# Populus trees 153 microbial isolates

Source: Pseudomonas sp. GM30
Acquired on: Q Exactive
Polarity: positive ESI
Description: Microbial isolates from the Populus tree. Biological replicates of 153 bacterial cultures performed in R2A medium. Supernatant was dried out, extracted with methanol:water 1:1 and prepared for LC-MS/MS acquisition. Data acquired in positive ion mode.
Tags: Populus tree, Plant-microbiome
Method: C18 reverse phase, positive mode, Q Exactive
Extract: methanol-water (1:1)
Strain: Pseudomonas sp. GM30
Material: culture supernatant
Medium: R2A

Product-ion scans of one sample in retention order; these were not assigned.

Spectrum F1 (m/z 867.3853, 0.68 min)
(171.0765 7%)
(238.0937 3%)
(268.1294 4%)
(284.1243 4%)
(381.1758 3%)
(414.1986 16%)
(438.1988 13%)
(454.1926 4%)
(511.2513 100%)
(512.2533 15%)
(568.2718 6%)
(606.2887 5%)
(681.3206 79%)
(682.3240 21%)
(867.3858 4%)

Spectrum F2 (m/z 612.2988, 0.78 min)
(155.0815 3%)
(171.0765 15%)
(189.0872 12%)
(268.1294 9%)
(286.1401 100%)
(287.1434 8%)
(343.1631 4%)
(456.2093 62%)
(457.2125 10%)

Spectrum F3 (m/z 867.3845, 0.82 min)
(171.0765 6%)
(244.1292 4%)
(268.1294 4%)
(284.1245 4%)
(414.1989 13%)
(438.1982 13%)
(454.1943 4%)
(511.2513 100%)
(512.2543 16%)
(568.2733 4%)
(606.2880 5%)
(681.3210 77%)
(682.3240 17%)
(867.3818 5%)

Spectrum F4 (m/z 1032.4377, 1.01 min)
(158.8841 1%)
(253.2372 1%)
(271.7413 2%)
(316.8609 1%)
(399.1321 2%)
(416.1562 8%)
(430.7489 1%)
(444.1508 4%)
(560.6136 2%)
(587.4449 2%)
(707.5556 2%)
(933.4075 2%)
(955.3938 2%)
(972.4047 2%)
(1014.4275 10%)
(1015.4194 12%)
(1016.4182 4%)
(1032.4388 100%)

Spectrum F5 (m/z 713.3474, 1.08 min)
(260.1243 6%)
(284.1241 4%)
(317.1454 3%)
(430.1938 16%)
(525.2289 3%)
(543.2412 100%)
(544.2445 19%)
(600.2638 12%)
(713.3498 6%)

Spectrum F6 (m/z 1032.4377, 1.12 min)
(399.1306 2%)
(416.1561 12%)
(444.1513 6%)
(542.8423 1%)
(616.2375 2%)
(902.3666 1%)
(933.4089 3%)
(954.4023 1%)
(955.3900 3%)
(972.4225 2%)
(987.1115 1%)
(988.4161 2%)
(996.4222 1%)
(997.3997 1%)
(1014.4290 16%)
(1015.4164 15%)
(1016.4177 3%)
(1032.4388 100%)

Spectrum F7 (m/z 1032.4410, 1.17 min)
(399.1305 2%)
(416.1571 13%)
(440.7726 2%)
(444.1529 5%)
(483.8216 2%)
(575.5614 2%)
(594.8679 2%)
(616.2354 2%)
(736.5036 2%)
(859.5369 2%)
(955.3964 3%)
(956.4041 2%)
(989.4287 2%)
(1013.4462 3%)
(1014.4297 21%)
(1015.4213 12%)
(1016.4146 3%)
(1032.4396 100%)

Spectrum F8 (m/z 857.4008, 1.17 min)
(171.0765 5%)
(327.2028 7%)
(351.1667 19%)
(355.1985 8%)
(369.1772 13%)
(408.1886 9%)
(412.2181 5%)
(426.1980 11%)
(497.2723 14%)
(501.2679 20%)
(502.2705 5%)
(507.2566 7%)
(525.2676 39%)
(526.2706 8%)
(671.3369 100%)
(672.3415 26%)
(693.3189 8%)
(711.3307 11%)

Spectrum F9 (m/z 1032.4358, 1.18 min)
(109.0924 2%)
(267.8548 2%)
(271.8018 3%)
(298.2057 2%)
(332.0683 2%)
(416.1573 11%)
(444.1532 6%)
(626.2835 2%)
(658.0865 2%)
(677.6142 3%)
(683.7922 2%)
(756.6384 3%)
(758.6997 2%)
(784.3342 2%)
(955.3886 3%)
(1014.4295 18%)
(1015.4181 17%)
(1032.4396 100%)

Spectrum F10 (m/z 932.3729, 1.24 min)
(432.1520 14%)
(460.1468 9%)
(760.2908 4%)
(817.3112 11%)
(833.3425 10%)
(843.3277 7%)
(844.3411 4%)
(860.3560 16%)
(861.3399 28%)
(862.3402 9%)
(886.3694 8%)
(887.3563 10%)
(888.3478 13%)
(904.3801 100%)
(905.3837 35%)
(914.3641 9%)
(915.3598 4%)
(932.3748 42%)

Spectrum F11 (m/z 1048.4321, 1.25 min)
(143.8502 3%)
(226.1292 4%)
(264.0743 3%)
(321.8070 3%)
(432.1527 6%)
(460.1476 7%)
(465.0913 3%)
(489.5871 3%)
(506.5262 3%)
(788.5410 3%)
(966.4879 4%)
(989.3989 4%)
(1030.4232 10%)
(1031.4105 10%)
(1032.4316 5%)
(1048.4340 100%)

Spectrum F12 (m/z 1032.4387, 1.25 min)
(383.8893 2%)
(399.1309 2%)
(416.1554 10%)
(444.1516 6%)
(517.8103 1%)
(536.9958 2%)
(813.4669 1%)
(854.8354 2%)
(933.4075 3%)
(955.3907 4%)
(971.3867 2%)
(1014.4305 12%)
(1015.4172 13%)
(1016.4127 3%)
(1032.4385 100%)

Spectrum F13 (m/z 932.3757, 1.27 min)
(432.1517 14%)
(460.1465 8%)
(817.3098 11%)
(833.3453 8%)
(843.3268 8%)
(860.3543 13%)
(861.3398 21%)
(862.3430 8%)
(886.3727 7%)
(887.3608 8%)
(888.3485 14%)
(904.3802 100%)
(905.3832 33%)
(914.3649 8%)
(915.3595 4%)
(932.3751 43%)

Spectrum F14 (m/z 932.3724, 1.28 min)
(432.1521 16%)
(460.1473 7%)
(817.3111 11%)
(833.3432 9%)
(843.3274 6%)
(845.3453 4%)
(860.3542 16%)
(861.3393 29%)
(862.3409 7%)
(886.3712 9%)
(887.3589 11%)
(888.3500 12%)
(889.3513 5%)
(904.3802 100%)
(905.3839 36%)
(914.3655 10%)
(915.3572 3%)
(932.3749 39%)

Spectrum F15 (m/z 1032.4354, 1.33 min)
(399.1321 2%)
(416.1573 9%)
(421.8477 1%)
(444.1520 6%)
(489.4021 1%)
(503.1692 1%)
(551.5179 1%)
(707.0123 1%)
(775.6390 2%)
(902.3707 1%)
(932.3326 1%)
(933.4056 1%)
(955.3943 3%)
(972.4233 1%)
(1014.4301 12%)
(1015.4185 13%)
(1016.4140 4%)
(1032.4391 100%)

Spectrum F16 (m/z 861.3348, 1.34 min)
(343.1043 5%)
(415.1259 6%)
(432.1523 15%)
(460.1456 11%)
(569.2921 5%)
(756.2956 5%)
(760.2913 22%)
(773.3237 4%)
(789.3152 14%)
(815.3336 7%)
(816.3163 11%)
(817.3079 44%)
(818.3074 12%)
(833.3431 100%)
(834.3458 36%)
(843.3285 22%)
(844.3243 8%)
(861.3376 75%)

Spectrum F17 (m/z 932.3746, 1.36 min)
(432.1518 18%)
(460.1462 11%)
(817.3103 12%)
(833.3445 8%)
(834.3433 3%)
(843.3260 7%)
(844.3561 3%)
(860.3546 18%)
(861.3389 27%)
(862.3403 5%)
(886.3698 10%)
(887.3595 8%)
(888.3489 14%)
(904.3802 100%)
(905.3825 35%)
(914.3645 9%)
(915.3596 4%)
(932.3752 42%)

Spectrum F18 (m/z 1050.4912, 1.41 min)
(305.1615 4%)
(568.2727 4%)
(903.4293 4%)
(921.4432 100%)
(922.4473 27%)
(1032.4758 39%)
(1033.4789 14%)
(1050.4941 26%)

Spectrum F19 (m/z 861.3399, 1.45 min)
(286.1406 5%)
(343.1042 21%)
(371.0986 7%)
(432.1516 15%)
(460.1479 6%)
(760.2885 14%)
(761.2772 6%)
(773.3256 7%)
(789.3146 10%)
(790.2989 7%)
(816.3158 11%)
(817.3084 33%)
(818.3076 14%)
(833.3428 78%)
(834.3434 31%)
(843.3282 22%)
(844.3166 13%)
(861.3380 100%)

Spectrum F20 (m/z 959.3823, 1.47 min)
(185.8335 1%)
(233.7933 1%)
(343.1045 17%)
(344.1070 2%)
(351.9831 1%)
(371.0984 9%)
(396.1350 1%)
(547.2823 1%)
(586.2281 2%)
(671.2408 2%)
(829.3082 1%)
(882.3400 3%)
(915.3614 2%)
(941.3782 4%)
(959.3860 100%)

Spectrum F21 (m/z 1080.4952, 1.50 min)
(305.1612 7%)
(333.1562 6%)
(917.4471 3%)
(935.4586 100%)
(936.4615 33%)
(951.4518 8%)
(971.4589 4%)
(1044.4763 4%)
(1062.4858 58%)
(1063.4883 17%)
(1080.4968 47%)

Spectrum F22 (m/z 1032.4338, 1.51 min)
(399.1317 1%)
(416.1574 9%)
(417.1402 8%)
(426.1410 1%)
(444.1521 6%)
(445.1334 4%)
(875.3510 2%)
(903.3524 1%)
(933.4059 2%)
(938.3763 1%)
(955.3909 3%)
(956.3766 4%)
(972.4160 2%)
(989.3981 2%)
(1014.4282 13%)
(1015.4150 19%)
(1016.4169 2%)
(1032.4388 100%)

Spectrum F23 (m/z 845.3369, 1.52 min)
(286.1400 17%)
(398.1459 5%)
(416.1569 31%)
(444.1515 10%)
(456.2090 15%)
(716.3405 18%)
(744.2950 19%)
(745.2983 7%)
(773.3214 16%)
(799.3369 20%)
(800.3248 11%)
(801.3134 44%)
(802.3141 10%)
(817.3480 100%)
(818.3507 31%)
(827.3276 27%)
(828.3267 8%)
(845.3420 50%)

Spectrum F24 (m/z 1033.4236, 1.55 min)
(399.1302 1%)
(416.1586 1%)
(417.1407 14%)
(418.1446 1%)
(445.1358 5%)
(617.2211 1%)
(731.2634 1%)
(903.3452 1%)
(933.4077 1%)
(938.3638 1%)
(956.3749 3%)
(957.3813 1%)
(973.4055 1%)
(989.3964 2%)
(1014.4288 1%)
(1015.4138 7%)
(1016.4137 2%)
(1033.4240 100%)

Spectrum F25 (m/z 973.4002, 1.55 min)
(343.1041 22%)
(344.1073 2%)
(371.0991 8%)
(372.1028 1%)
(388.1256 1%)
(389.1093 2%)
(543.1835 1%)
(671.2424 2%)
(772.2900 1%)
(815.3323 1%)
(843.3278 2%)
(896.3552 5%)
(897.3586 2%)
(913.3795 2%)
(929.3763 2%)
(955.3910 6%)
(956.3921 2%)
(973.4019 100%)

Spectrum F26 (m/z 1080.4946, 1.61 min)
(305.1611 6%)
(333.1559 4%)
(935.4589 100%)
(936.4616 28%)
(1062.4857 36%)
(1063.4880 12%)
(1080.4961 39%)

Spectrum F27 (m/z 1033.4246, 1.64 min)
(358.1055 1%)
(417.1408 14%)
(417.1675 1%)
(418.1458 1%)
(445.1353 7%)
(617.2225 1%)
(631.1763 1%)
(832.3090 1%)
(875.3537 1%)
(903.3487 1%)
(933.4072 1%)
(956.3775 4%)
(957.3878 1%)
(973.3989 1%)
(989.3989 1%)
(1015.4105 6%)
(1016.4175 3%)
(1033.4231 100%)

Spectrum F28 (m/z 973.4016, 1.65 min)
(343.1041 22%)
(344.1073 1%)
(371.0990 10%)
(372.1027 1%)
(389.1094 2%)
(543.1836 1%)
(586.2259 1%)
(671.2424 1%)
(772.2914 1%)
(815.3288 1%)
(843.3294 2%)
(896.3542 5%)
(897.3560 2%)
(913.3821 2%)
(929.3757 2%)
(955.3914 6%)
(956.3936 2%)
(973.4019 100%)

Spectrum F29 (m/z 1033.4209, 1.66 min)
(318.1200 1%)
(417.1409 12%)
(418.1435 1%)
(445.1359 5%)
(446.1399 1%)
(617.2213 1%)
(745.2816 1%)
(903.3505 1%)
(933.4127 1%)
(938.3606 1%)
(956.3752 3%)
(957.3818 1%)
(973.4025 2%)
(989.3948 1%)
(990.4007 1%)
(1015.4152 6%)
(1016.4174 2%)
(1033.4236 100%)

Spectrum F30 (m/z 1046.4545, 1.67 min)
(398.1470 2%)
(399.1302 2%)
(416.1569 8%)
(427.1242 1%)
(444.1518 5%)
(616.2391 1%)
(845.3412 1%)
(916.3828 1%)
(947.4218 2%)
(948.4257 1%)
(952.3839 1%)
(969.4067 3%)
(986.4306 1%)
(1002.4272 1%)
(1028.4432 17%)
(1029.4327 14%)
(1030.4316 3%)
(1046.4543 100%)

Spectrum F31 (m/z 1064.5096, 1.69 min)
(305.1609 7%)
(333.1564 5%)
(417.1412 6%)
(935.4587 100%)
(936.4614 36%)
(1046.4950 38%)
(1047.4950 19%)
(1064.5099 15%)

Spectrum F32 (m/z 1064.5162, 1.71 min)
(305.1617 5%)
(333.1562 5%)
(417.1414 8%)
(935.4588 100%)
(936.3821 3%)
(936.4618 35%)
(1046.4960 37%)
(1047.4977 15%)
(1064.5118 13%)

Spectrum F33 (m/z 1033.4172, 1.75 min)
(108.1266 1%)
(182.0825 1%)
(192.9392 1%)
(229.9918 1%)
(332.0642 1%)
(378.8100 1%)
(417.1409 10%)
(421.9397 1%)
(445.1361 7%)
(460.6621 1%)
(617.2189 2%)
(625.9311 1%)
(732.3303 1%)
(811.7209 1%)
(956.3798 2%)
(1015.4109 7%)
(1016.4140 2%)
(1033.4227 100%)

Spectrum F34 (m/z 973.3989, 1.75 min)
(156.1653 2%)
(169.1332 3%)
(189.0859 2%)
(193.9207 2%)
(197.1287 2%)
(258.9469 2%)
(343.1037 17%)
(371.0988 6%)
(391.1937 3%)
(479.3539 2%)
(628.3873 2%)
(677.3971 2%)
(896.3565 4%)
(928.4555 3%)
(929.3777 2%)
(955.3896 5%)
(956.3915 3%)
(973.4021 100%)

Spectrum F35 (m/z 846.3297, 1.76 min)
(417.1408 30%)
(445.1359 11%)
(741.2845 5%)
(745.2796 19%)
(746.2822 4%)
(774.3050 12%)
(800.3224 10%)
(802.2960 32%)
(803.3002 9%)
(818.3323 100%)
(819.3355 25%)
(828.3168 28%)
(829.3187 8%)
(846.3261 43%)

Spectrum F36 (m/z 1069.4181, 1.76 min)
(969.4048 25%)
(970.4069 6%)
(991.3881 6%)
(1007.3758 5%)
(1021.3986 3%)
(1033.3990 3%)
(1047.4377 5%)
(1048.4357 5%)
(1051.4099 100%)
(1052.4126 33%)
(1069.4135 6%)

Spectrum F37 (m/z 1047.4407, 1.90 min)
(145.0494 1%)
(417.1406 12%)
(418.1451 1%)
(445.1355 6%)
(462.1617 1%)
(617.2170 1%)
(688.2568 1%)
(745.2798 2%)
(917.3644 1%)
(970.3909 4%)
(971.3961 1%)
(987.4152 1%)
(1003.4103 1%)
(1011.4164 1%)
(1028.4474 1%)
(1029.4286 6%)
(1030.4301 3%)
(1047.4387 100%)

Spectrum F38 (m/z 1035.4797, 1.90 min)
(152.0570 3%)
(387.1676 8%)
(404.1936 6%)
(415.1610 5%)
(432.1889 3%)
(887.3956 4%)
(999.4545 4%)
(1017.4647 100%)
(1018.4672 37%)
(1035.4872 53%)

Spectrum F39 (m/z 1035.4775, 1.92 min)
(387.1666 6%)
(404.1939 2%)
(405.1769 14%)
(415.1624 3%)
(433.1718 7%)
(605.2564 3%)
(816.3527 3%)
(887.3937 3%)
(1017.4650 65%)
(1018.4667 18%)
(1035.4771 100%)

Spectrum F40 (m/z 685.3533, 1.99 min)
(171.0766 10%)
(228.0980 8%)
(302.1713 38%)
(303.1751 4%)
(341.1819 4%)
(356.1930 4%)
(359.1928 21%)
(398.1675 8%)
(416.1783 4%)
(483.2567 10%)
(511.2515 8%)
(529.2620 100%)
(530.2650 18%)

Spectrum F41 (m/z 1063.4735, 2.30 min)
(371.1716 9%)
(399.1662 7%)
(642.2882 3%)
(871.3923 5%)
(1001.4689 100%)
(1002.4709 25%)
(1045.4547 4%)
(1063.4691 35%)

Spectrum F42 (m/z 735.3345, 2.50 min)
(104.0529 44%)
(189.1237 48%)
(217.1375 31%)
(241.0820 25%)
(246.0907 49%)
(269.1607 43%)
(331.1803 32%)
(340.1503 28%)
(345.1604 26%)
(359.1755 50%)
(398.1674 53%)
(412.1290 26%)
(416.1778 35%)
(430.1406 36%)
(454.1933 26%)
(471.2203 100%)
(529.2078 69%)
(547.2186 97%)

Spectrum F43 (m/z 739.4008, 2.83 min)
(171.0766 14%)
(268.1294 8%)
(302.1715 10%)
(381.1779 3%)
(399.2243 100%)
(400.2276 12%)
(410.2402 5%)
(438.1990 4%)
(456.2445 5%)
(551.2834 4%)
(569.2936 70%)
(570.2969 15%)

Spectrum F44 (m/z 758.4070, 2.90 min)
(120.0808 4%)
(133.0609 6%)
(190.0819 4%)
(199.1806 7%)
(227.1758 9%)
(229.1186 4%)
(230.0774 20%)
(303.1667 5%)
(315.1667 14%)
(325.1504 5%)
(326.1345 3%)
(342.2036 4%)
(343.1616 100%)
(344.1642 9%)
(411.2231 5%)
(439.2191 5%)
(456.2455 29%)
(457.2501 5%)

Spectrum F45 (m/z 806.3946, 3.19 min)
(120.0809 13%)
(183.1494 59%)
(211.1443 41%)
(245.0774 10%)
(253.1181 6%)
(340.1870 37%)
(341.1900 6%)
(344.1453 14%)
(358.1607 6%)
(409.2082 15%)
(423.1870 6%)
(437.2027 9%)
(441.1977 5%)
(455.2138 100%)
(456.2177 17%)
(526.2874 31%)
(554.2828 22%)
(673.3557 7%)

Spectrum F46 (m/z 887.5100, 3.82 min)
(159.1130 15%)
(187.1077 25%)
(229.1187 72%)
(241.1550 9%)
(243.1347 23%)
(268.1658 13%)
(286.1763 37%)
(342.2029 35%)
(387.2240 11%)
(397.2083 64%)
(411.2242 27%)
(415.2195 100%)
(441.2706 10%)
(500.3079 13%)
(510.2932 42%)
(511.2961 11%)
(528.3031 41%)
(609.3613 15%)

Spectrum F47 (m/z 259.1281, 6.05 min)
(109.1012 6%)
(111.0804 5%)
(123.0807 8%)
(132.9870 6%)
(137.0964 7%)
(142.1590 5%)
(154.9416 11%)
(165.0910 5%)
(172.9524 18%)
(173.0663 6%)
(179.1432 6%)
(183.1016 12%)
(185.0812 6%)
(190.9874 12%)
(195.9676 7%)
(196.0814 8%)
(223.1690 7%)
(259.1284 100%)

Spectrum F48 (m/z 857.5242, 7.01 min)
(189.0869 6%)
(217.0823 7%)
(282.2431 39%)
(283.2458 5%)
(292.2272 4%)
(310.2380 100%)
(311.2416 10%)
(312.1556 9%)
(330.1658 5%)
(425.2651 28%)
(426.2695 5%)
(480.3066 5%)
(482.2867 9%)
(498.3182 8%)
(508.3022 66%)
(509.3052 13%)
(526.3130 19%)
(621.3869 20%)

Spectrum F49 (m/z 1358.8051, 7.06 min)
(256.2278 5%)
(284.2224 21%)
(312.1562 6%)
(399.2493 10%)
(456.2702 9%)
(472.3030 6%)
(482.2867 49%)
(500.2973 37%)
(567.3380 9%)
(569.3559 6%)
(585.3903 5%)
(595.3710 100%)
(596.3742 13%)
(613.3815 52%)
(614.3848 7%)
(726.4650 22%)
(795.4867 17%)
(813.4966 6%)

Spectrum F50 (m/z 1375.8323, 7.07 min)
(284.2223 17%)
(399.2503 9%)
(456.2716 8%)
(472.3012 8%)
(482.2867 43%)
(500.2972 34%)
(569.3571 6%)
(585.3892 7%)
(595.3712 100%)
(596.3745 17%)
(613.3818 56%)
(614.3849 7%)
(708.4552 6%)
(726.4661 34%)
(727.4670 5%)
(795.4877 21%)
(813.4990 11%)
(908.5756 5%)

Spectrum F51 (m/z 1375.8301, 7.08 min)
(256.2278 5%)
(284.2220 17%)
(399.2499 10%)
(472.3016 7%)
(482.2866 39%)
(483.2895 6%)
(500.2976 28%)
(569.3560 7%)
(595.3708 100%)
(596.3737 17%)
(613.3815 64%)
(614.3848 10%)
(708.4536 6%)
(726.4659 31%)
(727.4708 7%)
(795.4873 24%)
(813.4968 10%)
(908.5698 6%)

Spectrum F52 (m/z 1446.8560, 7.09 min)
(256.2274 9%)
(284.2225 21%)
(399.2485 11%)
(456.2715 8%)
(472.3028 5%)
(482.2869 52%)
(500.2977 32%)
(569.3543 6%)
(585.3853 7%)
(595.3711 100%)
(596.3746 13%)
(613.3818 55%)
(614.3839 7%)
(708.4554 7%)
(726.4659 32%)
(795.4874 19%)
(813.4990 9%)
(908.5721 5%)

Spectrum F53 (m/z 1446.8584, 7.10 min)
(256.2276 6%)
(284.2222 20%)
(383.2290 5%)
(399.2490 11%)
(456.2701 8%)
(472.3027 9%)
(482.2870 42%)
(500.2976 30%)
(569.3554 5%)
(585.3856 6%)
(595.3710 100%)
(596.3734 9%)
(613.3811 47%)
(614.3853 5%)
(726.4645 27%)
(777.4754 4%)
(795.4872 17%)
(813.4977 10%)

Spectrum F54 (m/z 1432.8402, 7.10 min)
(256.2272 6%)
(284.2224 23%)
(296.1971 6%)
(298.1401 5%)
(383.2299 9%)
(399.2502 17%)
(468.2712 45%)
(486.2820 41%)
(498.2553 5%)
(553.3597 6%)
(571.3741 9%)
(581.3553 100%)
(582.3577 12%)
(599.3664 50%)
(600.3674 9%)
(712.4499 35%)
(781.4714 19%)
(799.4826 10%)

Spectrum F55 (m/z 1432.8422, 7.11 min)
(201.1232 6%)
(256.2273 7%)
(284.2223 24%)
(296.1971 6%)
(298.1396 5%)
(383.2296 11%)
(399.2503 16%)
(468.2709 53%)
(486.2813 38%)
(498.2560 6%)
(553.3595 8%)
(581.3550 100%)
(582.3582 14%)
(599.3654 57%)
(600.3685 6%)
(712.4495 30%)
(781.4724 19%)
(799.4821 6%)

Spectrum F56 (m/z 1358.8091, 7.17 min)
(256.2274 25%)
(284.2224 58%)
(383.2299 12%)
(399.2502 22%)
(468.2710 71%)
(482.2865 54%)
(486.2820 26%)
(500.2971 29%)
(581.3551 100%)
(582.3586 22%)
(595.3708 88%)
(596.3742 17%)
(599.3661 43%)
(613.3811 34%)
(694.4377 14%)
(712.4527 18%)
(726.4656 18%)
(781.4727 14%)

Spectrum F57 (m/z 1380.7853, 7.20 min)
(145.1241 6%)
(162.1831 6%)
(164.9999 5%)
(223.1803 5%)
(476.9586 5%)
(505.0417 6%)
(521.1648 6%)
(641.0922 5%)
(854.9177 6%)
(982.5427 12%)
(1182.4562 6%)
(1362.7727 8%)
(1380.7850 100%)

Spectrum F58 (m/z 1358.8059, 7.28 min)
(256.2270 11%)
(270.1451 5%)
(284.2224 26%)
(288.1555 5%)
(298.1404 8%)
(383.2300 8%)
(399.2494 17%)
(468.2712 58%)
(469.2733 5%)
(486.2818 37%)
(553.3604 6%)
(581.3554 100%)
(582.3589 12%)
(599.3661 54%)
(600.3692 6%)
(712.4503 29%)
(781.4714 20%)
(799.4790 7%)

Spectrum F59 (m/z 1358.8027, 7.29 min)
(256.2276 15%)
(284.2224 40%)
(330.1128 9%)
(369.2139 8%)
(383.2286 8%)
(399.2502 21%)
(468.2710 56%)
(482.2871 17%)
(486.2819 40%)
(553.3618 7%)
(581.3553 100%)
(582.3585 14%)
(599.3659 48%)
(600.3687 9%)
(613.3273 9%)
(712.4498 28%)
(781.4713 18%)
(799.4847 9%)

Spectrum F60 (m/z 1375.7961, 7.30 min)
(256.2274 19%)
(284.2224 66%)
(369.2142 17%)
(399.2490 21%)
(468.2714 61%)
(482.2869 62%)
(483.2902 22%)
(486.2810 41%)
(500.2981 17%)
(576.2339 14%)
(581.3550 100%)
(595.3734 25%)
(596.3739 42%)
(597.3767 18%)
(599.3660 61%)
(613.3273 39%)
(712.4487 26%)
(781.4709 20%)
